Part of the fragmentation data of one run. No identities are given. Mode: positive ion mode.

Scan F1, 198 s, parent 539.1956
high [>40%]: 377.1411
mid [10-40%]: 110.0696 127.0385 130.1039 166.0580 239.9589 243.0898 244.0812 244.1215 248.0130 339.2918 347.0358 355.3166 377.2157 377.3238 378.1707 404.9611 521.7299

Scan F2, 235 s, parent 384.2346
high [>40%]: 205.1315
mid [10-40%]: 137.0604 156.1414 177.1686 183.1475 184.1521 201.8892 215.0878 275.1159 303.1731
low [<10%]: 142.9378 170.0630 178.1206 251.0816 267.1524 326.2103 341.0047 365.0619

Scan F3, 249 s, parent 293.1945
high [>40%]: 230.1075 248.1120
mid [10-40%]: 44.9700 59.0375 114.0509 114.0892 129.0202 139.0549 152.0819 180.0402 193.1206 194.0854 212.0922 214.0918 231.1096 234.1747 257.1241 274.9970

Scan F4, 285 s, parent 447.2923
high [>40%]: 447.2921
mid [10-40%]: 130.9989 153.0690 165.1450 198.1052 205.0705 263.1257 277.0744 294.9161 313.6806 324.9081 325.1231 330.8579 390.2254
low [<10%]: 243.1228 273.0720 316.0615 357.1143

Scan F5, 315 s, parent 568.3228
high [>40%]: 184.0740
mid [10-40%]: 157.1013 164.9226 194.0494 212.9616 236.8743 251.0905 285.0889 293.0378 314.1028 352.0717 368.1822 381.0515 394.0076 398.7012 422.9129 438.2068 516.2906

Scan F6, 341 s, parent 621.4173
high [>40%]: 621.4178
mid [10-40%]: 104.1049 184.0796 185.1654 197.0770 227.1318 242.9742 275.1619 285.2337 377.0079 389.2248 415.1538 446.7628 454.8578 455.9863 540.0016 614.6724
low [<10%]: 579.0114

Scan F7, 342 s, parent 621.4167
high [>40%]: 621.4140
mid [10-40%]: 129.1015 142.0952 153.0739 156.0791 189.1273 192.1188 235.0181 237.0581 243.2096 297.0946 333.0417 338.2020 340.1533 456.2789 491.8277 554.2227 618.8385

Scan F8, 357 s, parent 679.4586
high [>40%]: 679.4600
mid [10-40%]: 86.0960 110.0697 129.1037 149.0354 159.1110 175.1342 184.0728 220.8602 250.0271 287.1570 289.1749 308.1737 311.1420 323.1687 390.4686 409.0881 420.4517

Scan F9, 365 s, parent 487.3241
high [>40%]: 487.3245
mid [10-40%]: 93.0701 102.0986 126.0638 135.0802 147.0933 155.0974 183.0173 238.0848 245.0579 247.0816 255.0724 387.1570 389.1897 400.0408 445.2959 445.3117 470.7011

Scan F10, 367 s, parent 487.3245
high [>40%]: 487.3273
mid [10-40%]: 105.0380 123.1128 146.9776 157.9824 161.1437 216.1650 277.1507 299.1405 311.1195 325.1270 336.1219 354.2130 373.1583 428.1955 445.2738 453.2993
low [<10%]: 400.1880

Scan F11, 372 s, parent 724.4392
high [>40%]: 437.1946
mid [10-40%]: 184.0715 437.2720 438.1970
low [<10%]: 201.0005 228.1456 235.1280 242.1105 274.0980 306.1675 309.1975 325.2273 352.2925 381.2269 421.2027 438.2675 523.0350 662.0817

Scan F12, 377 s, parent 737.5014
high [>40%]: 737.5027
low [<10%]: 123.9435 129.1061 175.1318 184.0742 224.9620 251.1854 315.1223 322.1301 353.2632 388.0492 423.1994 425.8047 427.1676 527.0888 612.0582 624.9960 689.1808

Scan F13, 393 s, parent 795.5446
high [>40%]: 795.5432
mid [10-40%]: 99.9885 104.1066 184.0744 570.2910 590.3162 775.1616
low [<10%]: 117.0876 160.1107 185.0761 381.2034 400.6690 407.2450 475.7299 539.3707 591.3453 681.0483 735.4211

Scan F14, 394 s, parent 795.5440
high [>40%]: 795.5440
mid [10-40%]: 184.0715 228.0915 441.2407 456.1901 473.1940 475.2272 542.7521 755.2126
low [<10%]: 231.1730 255.9652 313.2654 337.2624 459.0604 473.2532 497.1926 566.3105 711.0608

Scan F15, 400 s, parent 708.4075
high [>40%]: 184.0734
mid [10-40%]: 118.1245 708.4138
low [<10%]: 84.0798 115.0787 125.0014 185.0819 240.1041 289.2868 351.2214 391.2390 392.2543 409.2620 411.2142 464.6953 558.2924 608.1645 616.1172

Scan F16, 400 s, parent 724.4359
high [>40%]: 184.0737
mid [10-40%]: 125.0023 313.2750 391.2417
low [<10%]: 164.9306 169.8582 173.2088 251.9673 314.2759 338.1364 354.2314 390.2451 406.2229 496.3339 539.1551 672.4229 722.4310 724.4409

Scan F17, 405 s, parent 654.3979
high [>40%]: 184.0736
mid [10-40%]: 124.9994 185.0764 313.2722 618.3711
low [<10%]: 128.1189 174.1810 265.2943 285.1302 328.6819 343.2296 363.2227 392.1526 418.0067 419.2565 566.1033 594.3326 597.3557

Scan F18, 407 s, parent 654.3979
high [>40%]: 184.0726
mid [10-40%]: 333.2014 618.3782
low [<10%]: 87.1020 136.9300 139.0362 140.0624 184.1023 185.0800 229.1404 343.2243 347.1476 359.0818 363.1425 407.1610 479.3354 511.3732 654.3889

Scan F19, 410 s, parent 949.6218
high [>40%]: 496.3381 518.3203
mid [10-40%]: 104.1089 184.0751 459.2479 497.3430 498.3342 519.3211 520.3361 568.3457 838.4270 947.5667
low [<10%]: 94.9666 327.2018 478.3200 496.4254 500.3508 586.3383

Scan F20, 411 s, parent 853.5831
high [>40%]: 853.5862
mid [10-40%]: 104.0297 104.1054 104.8545 105.1098 184.0785 231.1243 233.1717 337.1084 379.1100 386.2260 433.3187 459.2415 497.3532 501.4312 518.3248 519.3261
low [<10%]: 452.7230

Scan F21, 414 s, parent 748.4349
high [>40%]: 184.0744
mid [10-40%]: 745.3906 748.4334
low [<10%]: 86.0969 112.9710 183.0805 185.0952 323.1623 391.2397 443.2450 484.3452 485.2657 525.2927 545.3492 713.4382 732.3901 745.4529 746.3987

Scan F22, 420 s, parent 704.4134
high [>40%]: 184.0747
mid [10-40%]: 167.1437 169.7935 235.8510 265.0835 335.1945 348.2263 351.2561 376.2428 392.2506 475.1971 548.3812 565.3712 578.2991 680.9708 686.4096 704.4080
low [<10%]: 241.2545

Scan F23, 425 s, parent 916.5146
high [>40%]: 184.0721
mid [10-40%]: 914.4415 914.4888 916.5265
low [<10%]: 183.8071 185.1003 203.1025 348.3001 403.2553 419.2504 500.2483 521.3538 599.9418 632.4321 643.0745 678.9693 743.4044 912.6403

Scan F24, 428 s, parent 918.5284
high [>40%]: 184.0744
mid [10-40%]: 916.5089 918.5355
low [<10%]: 157.9400 168.1140 449.2624 496.3457 559.4114 580.3669 591.3701 597.3746 602.3307 658.4299 663.4125 671.4032 753.4825 900.5205 915.4938

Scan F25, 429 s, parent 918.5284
high [>40%]: 184.0738
low [<10%]: 68.0778 104.1050 143.8663 185.0782 222.0887 382.1632 497.3369 498.3393 532.0344 602.4042 632.3583 693.4517 704.4250 760.4614 898.4363 916.5182 918.5374

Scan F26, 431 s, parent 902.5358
high [>40%]: 184.0720
mid [10-40%]: 133.1006 882.5463 886.5242 898.5152 900.5079 902.5427
low [<10%]: 418.2665 538.3967 552.2690 591.4619 606.3734 632.3730 649.3920 702.4191 866.4768 869.5457 899.5281

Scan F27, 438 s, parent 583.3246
high [>40%]: 155.0112 184.0727 341.3035
mid [10-40%]: 95.0881 98.9831 99.0405 99.1197 111.0479 185.0726 242.2868 246.0542 267.2676 301.1478 314.2737 342.3072 355.7104 421.2803 467.1920

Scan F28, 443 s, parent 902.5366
high [>40%]: 184.0726
mid [10-40%]: 185.0754 341.3018 537.3923 698.4167 882.4987 900.5243 902.5271
low [<10%]: 104.1028 122.1442 391.3257 419.2464 517.2770 529.4003 546.3516 705.4053 867.4709 899.5134

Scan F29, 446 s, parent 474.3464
high [>40%]: 108.0832 116.0854 117.0901 132.1072 184.0728 185.0790 203.9934 221.1208 290.1703 312.0882 327.2705 337.2054 340.1613 350.2437 390.1925 407.1655 422.2072 430.0324

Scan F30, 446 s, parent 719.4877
high [>40%]: 184.0739 719.4916
mid [10-40%]: 133.0846 341.3077
low [<10%]: 104.1091 125.0007 157.1292 192.1054 247.1349 307.2539 366.1265 373.2315 376.0672 433.2868 484.3453 537.3941 660.3566 680.3491

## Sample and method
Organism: Mus musculus
Acquired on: maXis
Run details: extract: ethanol-water (9:1); genotype: specific pathogen free; health: healthy; sex: female; method: extraction ethanol-water (9:1); C18 positive ESI
Study: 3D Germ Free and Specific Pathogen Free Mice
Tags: mouse
